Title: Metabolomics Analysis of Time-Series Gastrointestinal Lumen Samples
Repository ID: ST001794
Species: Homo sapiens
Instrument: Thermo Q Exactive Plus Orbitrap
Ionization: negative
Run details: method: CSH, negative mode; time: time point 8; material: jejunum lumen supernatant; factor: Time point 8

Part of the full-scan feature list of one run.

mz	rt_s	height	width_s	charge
199.1692	658	2.0e5	9	-
759.7951	658	1.7e5	6	-
233.1539	658	1.6e5	8	-
391.3171	658	1.6e5	11	-
391.1412	658	1.4e5	5	-
330.9626	658	1.4e5	12	-
246.0607	658	1.3e5	6	-
212.1270	658	1.0e6	4	-
240.9445	658	2.7e5	2	-
272.0952	658	2.3e5	9	-
300.0082	658	1.4e5	3	-
298.1291	659	5.9e5	11	1
316.9832	659	2.1e5	4	-
558.3272	659	1.6e5	1	-
212.1333	659	1.1e6	4	-
214.0799	659	9.6e5	4	-
212.0516	659	2.4e5	19	-
212.0959	660	2.7e5	12	-
405.3026	660	2.4e5	3	-
394.2619	660	1.5e5	2	-
118.9680	661	1.6e5	4	-
316.9771	662	1.4e5	3	-
292.8906	662	1.5e5	4	-
877.6613	662	1.3e5	7	-
486.8989	662	1.2e5	9	-
445.2205	663	1.4e5	5	-
198.9742	663	1.3e5	5	-
212.9262	664	3.0e5	2	-
211.2267	664	2.9e5	3	-
344.9294	664	2.5e5	22	-
332.9944	664	1.7e5	6	-
336.9088	664	1.7e5	3	-
409.2899	664	1.3e5	7	-
495.0048	664	1.2e5	16	-
212.0201	665	1.3e6	5	-
135.0341	665	2.8e5	4	-
387.0615	665	2.1e5	6	-
280.9777	665	1.8e5	4	-
481.3292	665	3.9e5	17	-
426.9320	665	2.9e5	4	-
